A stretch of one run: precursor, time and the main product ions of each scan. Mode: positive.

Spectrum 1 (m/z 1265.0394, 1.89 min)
171.100/15 305.137/10 343.176/8 396.167/5 442.711/12 446.987/8 460.808/12 606.726/5
644.009/100 645.019/20 646.023/16 777.986/11 785.870/11 806.059/9 809.447/7 876.803/7
926.381/4 1084.686/13 1120.917/4 1130.465/7 1166.475/11

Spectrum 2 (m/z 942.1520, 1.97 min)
229.036/11 249.090/8 294.047/9 301.789/12 321.128/100 322.133/29 339.129/7 538.896/9
622.016/7 637.088/8 644.010/68 646.024/11 675.176/7 790.061/9 862.064/5

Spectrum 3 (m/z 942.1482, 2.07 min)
262.858/9 282.077/5 292.079/14 321.130/79 322.144/35 323.000/7 339.135/24 340.135/12
341.159/17 373.037/11 420.086/14 427.283/8 467.030/8 497.913/6 509.487/20 538.877/6
547.006/6 574.792/7 593.093/11 601.922/6 622.044/10 630.040/11 637.437/6 644.011/100
645.002/16 646.790/12 647.407/8 694.961/14 727.019/4 737.931/13 746.047/11 747.894/6
766.053/10 766.919/11

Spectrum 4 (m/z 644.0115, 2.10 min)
241.070/7 251.019/13 330.843/14 419.042/9 455.954/8 457.972/7 523.065/9 539.982/5
552.462/11 555.947/11 559.233/8 582.020/9 587.294/5 599.066/7 602.024/60 603.015/7
604.026/9 617.957/7 622.024/5 637.963/15 639.914/6 639.959/9 641.509/8 644.009/100

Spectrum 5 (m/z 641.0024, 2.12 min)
367.914/10 427.944/16 436.854/17 475.053/8 477.983/10 478.990/10 538.006/12 542.033/10
568.706/19 602.018/100 602.999/6 603.023/8 606.357/12 619.967/31 641.012/12

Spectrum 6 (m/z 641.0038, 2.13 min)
304.925/14 364.056/12 384.233/21 391.882/23 418.499/15 424.803/11 429.973/11 432.155/15
459.972/11 461.027/7 476.738/6 477.987/15 533.027/14 556.901/18 582.014/24 586.938/12
600.026/12 602.028/100 602.088/46 602.942/10 603.022/20 622.045/15 641.004/42

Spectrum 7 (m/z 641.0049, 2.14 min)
185.955/23 235.091/26 300.874/12 372.160/23 401.898/15 415.988/15 430.943/15 448.744/22
467.068/13 479.842/16 499.955/11 507.091/13 513.810/16 518.068/14 557.995/13 582.036/24
597.950/11 602.031/100 604.035/9 609.115/14 619.964/6 622.044/19 631.100/19

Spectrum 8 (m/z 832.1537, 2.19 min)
207.096/7 209.076/5 211.058/12 211.130/100 212.133/6 213.135/9 224.137/14 361.031/10
411.930/3 464.994/4 517.904/9 588.212/8 593.327/4 622.079/4 635.879/4 644.015/27
672.130/6 679.988/7 680.709/5 688.990/8 711.921/3 721.932/8 722.007/7 773.946/3
790.088/7 791.000/8

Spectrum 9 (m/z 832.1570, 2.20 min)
209.109/6 211.133/100 211.169/9 212.139/13 214.144/6 214.756/4 331.983/5 381.117/7
381.868/6 429.139/5 436.764/5 452.715/5 514.980/6 516.017/8 518.042/7 527.054/4
529.838/3 560.203/6 565.098/10 582.044/4 621.984/4 632.716/4 636.129/5 644.010/28
645.028/4 646.008/4 660.805/3 698.010/11 706.991/3 708.829/3 754.239/5 770.876/4

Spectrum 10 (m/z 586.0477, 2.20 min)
232.832/8 265.139/11 273.879/12 274.115/5 295.032/9 314.982/12 315.216/9 327.964/10
335.091/7 336.829/7 337.069/8 349.966/9 363.115/9 391.983/14 393.969/9 436.817/9
455.992/16 476.005/21 496.004/7 540.003/6 557.933/12 558.011/100 558.982/6 560.022/12
586.043/14

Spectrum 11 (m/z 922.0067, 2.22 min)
255.123/73 279.047/60 298.055/70 303.872/58 342.924/63 409.879/52 421.160/39 455.073/63
510.917/72 513.029/51 526.917/82 533.941/52 563.949/50 571.037/100 578.149/54 590.046/41
600.988/44 606.884/28 622.017/27 643.987/53 696.981/49 734.880/59 785.931/48 788.654/48
790.024/43 796.675/55 877.626/62

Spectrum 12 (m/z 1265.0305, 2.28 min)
98.095/9 159.006/17 339.299/11 493.169/10 522.645/8 622.011/12 634.883/11 644.016/100
645.018/54 647.029/6 647.143/10 940.615/9 1006.152/19 1134.491/10 1160.835/7

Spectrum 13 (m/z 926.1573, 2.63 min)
104.107/13 195.104/11 241.094/5 279.080/12 300.994/6 302.104/17 305.149/11 437.123/9
443.121/7 498.904/4 511.928/10 532.106/6 547.214/5 551.059/6 605.086/9 607.190/7
622.031/11 624.053/8 627.969/8 630.990/5 644.001/100 648.302/11 664.117/5 678.005/7
685.959/7 705.994/14 721.248/8 754.205/5 761.173/4 793.215/9 853.111/5 893.938/5
903.944/4 919.059/5 922.009/36 923.006/5

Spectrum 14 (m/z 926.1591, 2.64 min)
264.847/12 279.116/7 287.086/9 302.144/12 305.133/13 307.152/11 309.168/26 323.124/8
363.794/7 369.093/10 449.095/7 465.019/7 467.162/7 471.107/11 489.064/9 501.148/11
570.808/14 577.143/9 584.634/14 644.005/100 644.975/10 663.017/10 677.997/11 682.111/8
705.971/11 712.884/7 723.247/9 726.133/9 727.088/11 748.838/8 827.226/11 831.066/9
880.346/10 882.879/9 921.926/10 922.991/24

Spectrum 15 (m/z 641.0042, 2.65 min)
145.061/11 239.052/6 243.098/7 266.939/9 279.094/5 283.034/10 311.149/8 316.056/12
321.100/9 327.020/10 328.228/13 338.004/11 342.115/10 344.913/17 363.139/8 395.957/6
400.139/9 460.939/7 477.987/12 495.120/7 515.075/7 518.020/8 519.126/6 520.020/9
522.997/7 523.088/7 559.118/8 562.110/10 577.100/11 582.029/8 590.883/6 602.020/100
603.025/28 603.089/7

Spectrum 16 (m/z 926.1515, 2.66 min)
265.080/12 299.187/9 301.142/10 301.188/9 305.135/19 307.126/10 309.164/8 323.049/9
341.141/11 391.062/9 429.988/11 462.235/12 489.151/10 495.948/7 576.949/11 593.013/10
594.637/11 598.184/11 608.095/8 611.044/6 620.897/8 635.070/9 644.003/100 645.010/17
681.138/12 724.223/8 731.087/8 743.041/7 754.183/9 771.984/8 797.945/9 814.860/14
851.030/6 868.996/8 922.021/24 923.007/26

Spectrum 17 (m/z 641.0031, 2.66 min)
196.029/14 205.070/9 215.041/9 225.099/8 239.031/9 261.009/9 293.107/7 300.970/9
323.115/10 324.043/9 324.882/9 331.051/9 358.166/11 365.125/9 368.042/9 385.085/9
393.979/9 430.945/6 443.162/7 447.216/6 457.975/6 492.183/10 492.820/7 518.009/20
536.923/7 540.018/6 541.018/6 543.225/8 549.925/11 570.128/11 572.157/11 601.933/12
602.020/100 602.086/12 604.023/18 617.951/13

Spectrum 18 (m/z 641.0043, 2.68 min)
235.081/7 245.907/7 245.936/15 248.943/9 269.914/11 309.126/7 341.946/8 365.754/5
395.017/7 407.073/7 409.060/15 413.222/6 439.110/7 458.174/6 460.906/4 477.923/6
489.084/7 498.012/9 510.013/11 517.988/10 521.254/5 540.014/29 540.982/7 581.068/7
595.207/8 601.472/3 602.020/100 602.965/6 603.039/13 617.620/9 619.964/12 622.038/8
622.302/6 634.002/11 639.247/7

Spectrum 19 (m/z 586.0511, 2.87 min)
127.059/7 188.998/10 190.962/16 211.068/11 219.019/8 227.892/4 271.076/9 275.011/8
290.931/9 301.142/8 309.944/14 320.059/10 331.956/9 335.287/6 361.062/9 367.166/6
389.307/8 391.975/9 396.956/7 433.112/8 439.145/9 455.984/9 473.069/7 473.980/12
475.987/22 477.022/8 508.053/6 508.251/10 558.016/100 559.000/8 586.044/7

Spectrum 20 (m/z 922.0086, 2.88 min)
204.888/51 218.940/31 262.043/32 301.052/27 303.124/26 305.137/55 327.162/33 341.149/27
387.137/31 393.160/35 402.015/28 416.224/32 416.509/54 452.988/45 495.966/27 498.981/34
502.989/24 513.114/27 545.953/27 566.917/27 577.043/29 599.015/24 604.155/42 612.736/34
622.024/49 643.948/29 644.014/100 651.092/43 656.166/27 667.501/24 669.182/47 699.642/44
702.139/31 722.451/42 841.185/30 862.125/35

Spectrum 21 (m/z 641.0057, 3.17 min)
169.060/11 199.076/12 265.081/25 270.917/12 288.110/29 289.977/14 301.139/23 306.083/7
309.925/13 326.997/7 331.083/18 345.119/10 349.119/11 363.129/15 364.099/17 369.059/9
437.109/14 447.081/9 455.157/11 461.081/12 492.097/9 494.060/11 556.780/17 559.134/9
559.245/11 578.085/16 582.034/8 602.030/100 603.022/8 607.295/14 611.139/12 614.208/10
620.274/10 621.244/13 623.198/8 639.298/19

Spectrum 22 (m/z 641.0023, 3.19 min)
167.106/23 234.052/17 237.028/14 249.067/14 273.133/15 284.052/15 289.055/14 297.104/13
301.135/15 319.998/23 325.079/22 331.089/20 337.063/25 353.086/13 353.165/14 355.958/18
357.122/14 378.171/15 380.229/14 401.057/17 425.139/24 449.099/13 453.203/21 456.006/19
473.026/19 477.065/21 518.019/13 539.992/40 544.546/17 556.062/16 582.008/17 601.943/24
602.023/100 603.034/21 619.920/13 637.978/18

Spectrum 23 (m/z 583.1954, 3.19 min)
108.045/13 109.073/10 110.059/11 124.040/11 149.067/14 156.009/12 163.091/11 183.081/10
185.133/9 206.941/11 210.087/12 211.070/100 212.257/10 227.107/11 235.099/13 243.035/10
248.977/11 251.067/8 270.023/14 275.120/10 277.069/8 335.035/11 337.176/15 340.088/9
359.066/14 362.043/8 391.984/8 416.201/7 416.231/10 429.096/11 434.000/10 459.746/9
462.948/7 475.982/28 494.978/7 558.022/37

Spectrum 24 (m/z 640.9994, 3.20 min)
195.108/18 205.062/11 237.032/6 242.143/10 258.023/8 265.065/11 279.096/13 280.150/11
288.127/7 333.004/13 344.037/10 345.898/6 351.959/7 396.147/11 403.323/10 405.110/11
410.121/10 410.962/13 411.186/8 437.209/8 449.060/7 460.089/14 473.990/8 489.081/7
497.128/9 517.088/10 520.025/14 539.991/7 543.008/8 553.181/7 555.874/8 602.023/100
603.019/11 606.834/10 637.963/7 640.991/16

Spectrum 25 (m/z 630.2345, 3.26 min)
99.036/9 108.045/8 136.035/8 143.085/7 145.062/100 150.102/9 177.034/11 181.059/13
185.132/7 191.081/7 199.075/12 201.132/16 202.131/9 214.993/8 215.127/7 229.123/40
254.057/7 256.093/7 261.069/7 269.060/7 270.045/7 274.102/32 281.072/7 290.060/8
291.137/8 300.063/8 309.134/9 338.117/7 343.029/7 343.107/9 352.098/8 363.139/10
369.229/8 423.089/7 485.100/12 587.382/7

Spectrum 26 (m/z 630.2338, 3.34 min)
99.060/13 130.049/34 131.056/8 132.101/8 142.031/6 145.062/26 146.061/11 148.041/6
153.070/6 154.075/6 159.076/6 159.124/7 169.065/10 177.034/100 178.035/11 179.028/9
181.055/6 181.074/6 183.123/9 184.116/6 185.037/8 185.134/8 186.035/8 195.033/12
199.044/8 199.073/15 211.078/9 227.110/7 229.124/11 231.046/14 249.052/6 277.089/6
288.068/15 291.148/6 306.078/17 527.064/6

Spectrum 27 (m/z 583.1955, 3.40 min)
108.044/23 131.085/9 135.082/10 136.039/100 137.039/30 147.053/14 149.035/17 149.060/10
149.094/25 157.095/12 158.032/15 165.067/45 169.808/12 175.048/13 179.071/11 183.079/16
199.105/10 211.072/75 212.034/11 212.072/42 223.074/13 243.043/30 244.043/9 259.151/14
295.199/10 331.962/17 358.965/9 406.880/12 440.104/11 441.033/14 470.092/10 474.957/11
476.030/12 487.279/15 489.175/10 558.012/44

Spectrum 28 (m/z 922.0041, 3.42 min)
145.048/18 220.971/11 287.138/12 312.053/10 406.097/11 429.008/12 437.136/8 472.124/16
479.220/11 523.068/8 551.098/11 555.976/12 559.082/9 573.095/9 574.052/12 574.193/19
579.347/17 582.031/12 583.793/8 585.111/12 604.098/12 607.169/12 622.023/8 624.045/9
635.241/9 686.119/9 712.006/12 717.041/13 748.051/10 769.038/10 788.152/18 790.007/14
857.173/8 892.358/14 918.303/10 922.013/100

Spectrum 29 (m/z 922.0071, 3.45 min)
280.136/12 285.035/17 290.068/11 301.986/13 306.143/18 343.093/11 383.146/12 385.173/10
413.087/13 472.031/13 477.974/13 478.564/17 490.035/16 490.843/10 501.949/13 512.169/20
517.113/19 531.289/11 532.165/12 542.767/14 553.169/10 594.970/10 622.036/12 622.913/11
649.157/12 652.775/17 659.981/15 667.355/10 670.873/11 707.125/10 715.561/14 781.885/13
785.591/12 867.472/12 920.300/12 922.010/100

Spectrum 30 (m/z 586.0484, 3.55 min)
123.994/19 164.109/12 171.034/16 196.075/14 211.073/12 227.111/28 232.938/14 239.060/13
249.155/20 274.939/11 287.949/16 289.941/14 327.963/17 335.171/11 341.090/12 344.105/14
352.946/13 378.097/11 393.325/23 394.980/16 401.097/12 419.093/14 423.029/14 433.138/15
455.925/12 455.996/13 476.012/16 494.190/14 511.268/14 527.235/11 531.281/19 552.259/14
558.029/100 559.033/15 559.050/19 586.057/23

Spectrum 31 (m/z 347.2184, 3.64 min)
98.987/8 119.084/7 124.084/10 133.070/12 135.112/11 140.105/3 153.052/9 155.107/26
156.109/4 157.840/4 159.036/9 159.120/10 170.154/11 171.054/19 173.137/6 174.091/11
182.102/8 184.973/11 190.998/6 192.090/10 200.108/9 200.134/100 201.109/8 201.134/16
225.030/8 225.081/14 241.159/4 257.191/7 288.163/4 290.076/8 309.195/5 318.076/7
327.073/11

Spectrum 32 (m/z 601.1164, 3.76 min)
109.058/16 111.044/22 136.040/16 142.053/16 143.081/12 144.088/20 153.016/100 153.038/13
161.158/12 176.160/14 209.121/14 211.070/26 211.100/12 213.169/15 221.096/12 229.124/13
243.044/12 250.075/13 287.084/12 293.093/14 303.049/11 304.071/16 331.227/12 352.234/17
397.148/21 405.118/12 409.226/13 445.171/15 446.010/16 460.219/14 468.086/13 469.176/13
475.976/13 540.984/12 558.017/17 562.276/14

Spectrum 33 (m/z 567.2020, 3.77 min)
108.041/13 119.087/18 121.103/15 136.040/100 137.037/12 142.044/14 151.075/19 157.099/28
160.000/13 162.089/13 165.063/22 168.013/25 171.114/13 173.139/11 186.918/11 188.078/14
189.089/16 192.103/13 193.061/26 201.138/10 211.069/51 212.077/10 219.134/11 229.121/14
243.045/17 244.048/18 257.131/10 275.165/13 277.138/19 283.151/11 292.085/12 320.102/11
323.170/10 341.229/10 419.120/11 565.209/12

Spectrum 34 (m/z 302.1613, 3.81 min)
106.966/5 123.082/42 127.076/9 140.111/7 146.115/11 153.095/8 155.107/37 159.118/10
160.121/11 165.975/9 171.115/8 173.041/9 183.117/7 197.132/8 200.131/100 201.165/11
217.117/10 243.177/9 249.074/4 249.148/9 251.057/10 271.130/9 284.072/11

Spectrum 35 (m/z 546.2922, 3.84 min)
107.084/7 150.079/14 152.114/5 163.041/6 173.104/7 174.086/7 174.106/7 192.091/6
193.016/7 197.078/6 197.101/7 198.106/8 201.091/6 203.143/7 212.943/7 229.075/6
237.041/6 248.051/5 251.780/7 284.186/8 285.153/5 302.201/100 303.204/18 304.229/7
309.185/5 323.112/6 331.960/5 358.038/7 358.207/6 360.890/6 392.088/10 456.250/5
475.989/5 494.008/5 526.191/6 546.295/33

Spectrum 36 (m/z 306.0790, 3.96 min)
98.987/2 127.037/2 131.057/2 143.084/1 149.058/2 159.114/1 162.039/3 167.988/1
171.035/2 173.095/1 173.130/3 174.103/1 174.145/2 179.130/2 181.120/1 189.962/2
193.087/4 198.100/1 206.157/2 227.119/2 235.065/2 235.163/1 238.076/2 250.087/2
262.986/2 263.059/47 264.055/7 265.071/2 278.083/2 291.053/16 292.058/4 306.077/100

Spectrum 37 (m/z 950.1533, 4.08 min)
187.113/7 216.105/7 241.085/13 256.171/8 275.098/7 277.119/7 314.082/7 319.180/7
328.065/14 329.134/100 330.139/30 354.069/8 379.026/10 443.067/7 445.059/9 446.933/12
485.185/10 493.488/9 510.269/7 511.538/7 541.299/7 546.968/9 590.095/7 610.738/11
622.044/12 644.027/13 646.210/8 649.249/7 670.640/11 692.872/8 713.952/11 724.814/10
725.688/9 729.212/8 731.219/8 844.298/7

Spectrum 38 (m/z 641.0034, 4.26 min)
165.094/18 167.073/16 178.062/13 227.113/14 261.171/12 265.177/15 270.934/13 297.073/16
300.982/14 303.164/14 319.197/16 338.010/16 341.203/19 350.110/16 355.107/19 355.174/22
373.217/19 386.205/15 389.185/22 405.003/18 422.792/16 455.997/26 467.137/13 479.236/13
499.032/14 505.227/12 506.302/15 514.985/17 518.009/14 542.007/13 550.026/14 578.292/17
587.374/13 588.443/15 602.025/100 641.008/13

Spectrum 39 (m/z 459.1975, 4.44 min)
97.065/11 109.110/17 119.087/30 159.108/11 161.074/14 175.082/11 179.114/14 182.110/14
191.108/13 194.885/15 199.953/17 205.046/46 208.873/13 220.066/11 223.056/8 245.126/10
247.134/13 249.069/12 253.170/13 266.119/11 278.138/13 288.063/13 290.063/10 333.168/9
341.206/14 349.254/9 359.195/10 359.250/9 379.115/12 393.171/19 402.202/9 403.246/9
430.163/11 432.287/8 441.291/13 459.197/100

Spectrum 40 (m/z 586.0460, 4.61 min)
100.992/22 140.017/13 142.031/13 162.962/14 175.100/15 189.060/17 193.116/17 196.088/17
211.106/14 225.135/17 227.925/13 230.128/22 243.103/16 254.107/17 257.106/15 259.133/13
279.199/16 285.081/12 331.944/14 350.179/22 365.132/16 394.005/13 439.234/15 455.984/22
463.249/14 467.213/15 475.991/22 485.273/13 543.266/12 543.333/16 547.277/12 558.022/100
558.986/12 560.031/13 581.790/13 586.049/24

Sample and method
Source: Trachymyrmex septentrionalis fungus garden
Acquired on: maXis
Study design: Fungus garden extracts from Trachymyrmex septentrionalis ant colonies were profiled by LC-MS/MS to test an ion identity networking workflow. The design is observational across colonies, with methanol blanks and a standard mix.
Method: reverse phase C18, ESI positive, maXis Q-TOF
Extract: dichloromethane-methanol 2:1
Latitude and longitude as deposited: 35.88 N, 78.76 W
Material: fungus garden
Title: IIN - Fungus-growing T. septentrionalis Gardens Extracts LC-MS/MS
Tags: Trachymyrmex septentrionalis, Fungus-growing ants
MassIVE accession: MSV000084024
